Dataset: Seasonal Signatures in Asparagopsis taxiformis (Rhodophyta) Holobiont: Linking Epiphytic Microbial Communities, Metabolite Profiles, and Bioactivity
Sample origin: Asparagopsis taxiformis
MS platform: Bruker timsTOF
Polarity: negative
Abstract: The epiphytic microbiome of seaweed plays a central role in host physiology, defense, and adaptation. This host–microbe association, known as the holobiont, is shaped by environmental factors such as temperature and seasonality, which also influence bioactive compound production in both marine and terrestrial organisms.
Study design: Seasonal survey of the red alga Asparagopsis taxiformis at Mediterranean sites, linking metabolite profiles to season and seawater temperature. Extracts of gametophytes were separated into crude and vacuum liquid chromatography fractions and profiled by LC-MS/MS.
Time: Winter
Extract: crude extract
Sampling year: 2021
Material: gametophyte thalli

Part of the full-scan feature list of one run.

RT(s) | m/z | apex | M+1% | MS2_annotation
560 | 290.7758 | 1.7e4 | - |
560 | 910.7984 | 1.4e4 | 27 |
560 | 818.8632 | 1.2e4 | - |
560 | 820.8601 | 1.2e4 | - |
560 | 572.4352 | 9.6e3 | - |
560 | 409.2651 | 7.3e3 | 28 |
560 | 443.1220 | 6.1e3 | - |
562 | 589.4143 | 1.2e5 | 38 |
562 | 789.4821 | 5.9e4 | 49 |
562 | 577.4141 | 4.9e4 | 35 |
562 | 453.2709 | 2.4e4 | - |
562 | 408.2677 | 2.2e4 | - |
562 | 574.4506 | 1.2e4 | 40 |
562 | 468.2892 | 7.4e3 | - |
564 | 307.2644 | 1.9e5 | 23 |
565 | 839.4975 | 8.1e5 | 48 |
565 | 596.4352 | 2.5e4 | 36 |
565 | 751.4665 | 1.6e4 | - |
565 | 618.4413 | 1.3e4 | 46 |
567 | 573.4192 | 1.6e4 | - |
567 | 777.4823 | 9.1e3 | - |
569 | 269.2487 | 1.4e5 | 18 |
569 | 561.4194 | 1.7e4 | - |
569 | 454.2733 | 7.2e3 | - |
571 | 547.4043 | 2.3e4 | 35 |
571 | 479.3743 | 1.7e4 | - |
571 | 1001.3702 | 1.6e4 | 54 |
571 | 815.4971 | 1.4e4 | 51 |
571 | 598.4509 | 1.3e4 | 40 |
571 | 559.4041 | 1.1e4 | - |
573 | 591.4300 | 1.2e5 | 36 |
573 | 691.4556 | 6.2e3 | - |
575 | 603.4302 | 8.5e4 | 41 |
575 | 242.1767 | 1.3e4 | - |
577 | 766.4847 | 7.5e5 | 33 |
577 | 658.2775 | 2.6e4 | 27 |
577 | 672.2934 | 8.7e3 | 30 |
579 | 791.4984 | 4.1e5 | 46 |
579 | 575.4350 | 5.9e4 | 37 |
579 | 612.4667 | 1.3e4 | - |
580 | 841.5128 | 6.7e4 | 48 |
580 | 573.4199 | 3.9e4 | 38 |
580 | 157.1237 | 9.5e3 | - |
582 | 561.4198 | 3.2e4 | 36 |
582 | 600.4666 | 1.2e4 | 41 |
584 | 295.2645 | 1.4e5 | 20 |
584 | 651.4950 | 1.3e4 | 42 |
584 | 817.5134 | 8.1e3 | - |
586 | 605.4454 | 1.7e4 | 47 |
586 | 867.5297 | 1.4e4 | 57 |
588 | 779.4980 | 2.7e4 | - |
590 | 616.4617 | 1.5e4 | - |
592 | 575.4351 | 1.2e5 | 34 |
592 | 639.4956 | 9.0e3 | - |
594 | 587.4353 | 1.6e4 | 34 |
596 | 700.3242 | 1.1e5 | 32 |
596 | 658.2773 | 3.7e4 | 27 |
596 | 516.2881 | 1.8e4 | 25 |
596 | 640.3028 | 1.5e4 | 34 |
596 | 672.2930 | 1.4e4 | 32 |
596 | 676.2778 | 9.6e3 | 27 |
596 | 476.2759 | 8.0e3 | 33 |
596 | 496.2819 | 7.9e3 | 27 |
597 | 283.2644 | 2.7e6 | 18 |
597 | 686.3084 | 3.4e5 | 30 |
597 | 613.5597 | 5.5e4 | 45 |
597 | 757.6563 | 8.1e3 | - |
597 | 391.0211 | 7.3e3 | - |
599 | 793.5134 | 3.4e5 | 47 |
601 | 819.5289 | 2.7e4 | 50 |
603 | 741.5157 | 3.0e4 | 46 |
603 | 769.5007 | 1.5e4 | 44 |
603 | 656.4926 | 1.4e4 | - |
604 | 309.2802 | 2.4e5 | 21 |
604 | 719.4865 | 6.1e4 | 42 | PG 32:1, C38H73O10P [M-H]-
604 | 763.4636 | 2.4e4 | - |
604 | 777.4787 | 2.2e4 | 52 |
604 | 451.2929 | 1.2e4 | - |
604 | 682.5078 | 8.5e3 | - |
606 | 827.4942 | 3.1e4 | 52 |
606 | 813.4793 | 2.7e4 | 60 |
606 | 589.4511 | 1.1e4 | 44 |
608 | 745.5022 | 2.4e4 | 44 |
610 | 767.5311 | 1.1e4 | 50 |
610 | 653.5117 | 8.1e3 | 43 |
610 | 831.5030 | 7.1e3 | - |
612 | 376.2963 | 2.6e4 | - |
614 | 538.4477 | 9.5e3 | 33 |
614 | 550.4482 | 8.1e3 | - |
614 | 575.4718 | 7.7e3 | - |
616 | 720.2951 | 6.3e3 | - |
616 | 405.2863 | 6.2e3 | 39 |
618 | 335.2960 | 5.3e4 | 24 |
618 | 515.4132 | 1.2e4 | - |
620 | 670.5079 | 1.7e4 | 47 |
620 | 771.5171 | 9.6e3 | 36 |
623 | 389.3092 | 1.3e5 | 26 |
623 | 459.3265 | 8.7e3 | 32 |
623 | 367.3579 | 6.5e3 | 34 |
625 | 375.2936 | 9.4e4 | - |
625 | 821.5436 | 1.5e4 | 49 |
627 | 657.4755 | 7.2e3 | - |
627 | 825.5720 | 6.0e3 | 57 |
629 | 519.3906 | 3.6e5 | 38 |
629 | 686.3080 | 1.5e5 | 30 |
629 | 815.4936 | 7.8e4 | 50 |
629 | 765.4789 | 7.7e4 | 44 |
629 | 829.5096 | 6.5e4 | 49 |
629 | 779.4942 | 6.1e4 | 44 |
629 | 700.3236 | 5.1e4 | 30 |
629 | 297.2800 | 2.1e4 | 20 |
629 | 323.2954 | 1.4e4 | - |
629 | 805.4652 | 1.3e4 | 53 |
629 | 755.4498 | 1.3e4 | 44 |
629 | 769.4888 | 8.7e3 | 44 |
629 | 832.6771 | 6.8e3 | - |
631 | 663.4876 | 9.7e3 | - |
631 | 391.3108 | 8.0e3 | 24 |
631 | 813.5348 | 6.5e3 | - |
634 | 329.2883 | 8.3e4 | 26 |
634 | 645.4768 | 9.8e3 | - |
634 | 671.4922 | 8.9e3 | 45 |
636 | 687.4871 | 7.1e4 | 41 |
636 | 668.3177 | 1.1e4 | 33 |
636 | 851.5511 | 8.0e3 | - |
636 | 865.4623 | 7.3e3 | 59 |
638 | 564.4629 | 3.0e4 | 44 |
638 | 837.5365 | 1.2e4 | 49 |
638 | 791.5301 | 6.7e3 | 62 |
640 | 365.2847 | 1.6e4 | 29 |
640 | 831.6746 | 1.0e4 | - |
640 | 841.5103 | 9.7e3 | 47 |
640 | 720.2943 | 8.8e3 | 32 |
640 | 791.4950 | 8.1e3 | 54 |
640 | 855.5264 | 7.0e3 | 57 |
640 | 805.5129 | 6.9e3 | 50 |
642 | 112.9857 | 2.8e4 | - |
642 | 547.4219 | 7.0e3 | 43 |
644 | 769.5467 | 2.9e5 | 47 |
644 | 688.5810 | 9.0e4 | 42 |
644 | 618.4845 | 5.2e4 | 42 |
644 | 449.2944 | 4.8e4 | 39 |
644 | 326.2702 | 2.3e4 | 27 |
644 | 695.4273 | 1.2e4 | 44 |
644 | 736.2883 | 7.6e3 | 30 |
644 | 659.4920 | 6.6e3 | - |
644 | 743.5300 | 6.1e3 | 42 |
646 | 877.5076 | 1.4e4 | 56 |
646 | 831.5018 | 1.3e4 | 49 |
646 | 891.5234 | 9.7e3 | - |
646 | 869.4768 | 6.9e3 | 48 |
647 | 162.9824 | 1.5e4 | - |
649 | 713.4374 | 1.7e4 | 42 |
649 | 721.5014 | 1.5e4 | 42 |
649 | 172.9105 | 1.0e4 | - |
651 | 747.5179 | 5.5e4 | 44 | PG 34:1, C40H77O10P [M-H]-
653 | 773.5335 | 2.0e5 | 44 | PG 36:2, C42H79O10P [M-H]-
653 | 336.3273 | 1.2e5 | 23 |
653 | 795.5621 | 1.7e4 | 51 |
653 | 396.3482 | 1.3e4 | - |
653 | 681.4119 | 9.4e3 | 48 |
655 | 654.3024 | 5.5e4 | 31 |
655 | 484.3054 | 3.7e4 | - |
655 | 802.5233 | 1.6e4 | 44 |
657 | 462.3590 | 5.1e4 | 29 |
657 | 875.5916 | 4.2e4 | 56 |
657 | 817.5103 | 1.7e4 | 54 |
657 | 831.5244 | 1.4e4 | 53 |
657 | 843.5459 | 1.3e4 | - |
657 | 857.5625 | 8.8e3 | - |
659 | 718.3146 | 1.3e6 | 31 |
659 | 704.2990 | 1.2e6 | 31 |
659 | 312.2912 | 3.0e5 | 22 |
659 | 867.5259 | 1.8e5 | 53 |
659 | 881.5417 | 1.3e5 | 56 |
659 | 533.3520 | 5.4e4 | 47 |
659 | 423.0274 | 5.2e4 | 12 |
659 | 857.4973 | 3.8e4 | 55 |
659 | 785.6692 | 2.6e4 | 67 |
659 | 551.3627 | 2.0e4 | 44 |
659 | 598.2752 | 1.9e4 | 27 |
659 | 593.3737 | 1.9e4 | 48 |
659 | 821.5215 | 1.5e4 | 55 |
659 | 821.6461 | 8.6e3 | 70 |
659 | 705.5801 | 8.5e3 | 45 |
659 | 578.2688 | 7.6e3 | 33 |
659 | 597.3681 | 7.3e3 | 54 |
661 | 694.2703 | 2.4e5 | 27 |
661 | 473.3851 | 2.1e5 | 36 |
661 | 509.3619 | 1.7e5 | 37 |
661 | 687.5782 | 1.7e5 | - |
661 | 533.4062 | 1.3e5 | 41 |
661 | 617.4821 | 1.0e5 | - |
661 | 701.5937 | 9.3e4 | 52 |
661 | 677.5497 | 9.3e4 | 49 |
661 | 579.3574 | 3.3e4 | 43 |
661 | 641.5730 | 3.2e4 | 53 |
661 | 239.0778 | 3.2e4 | 19 |
661 | 587.3396 | 3.1e4 | 44 |
661 | 653.4590 | 3.1e4 | 48 |
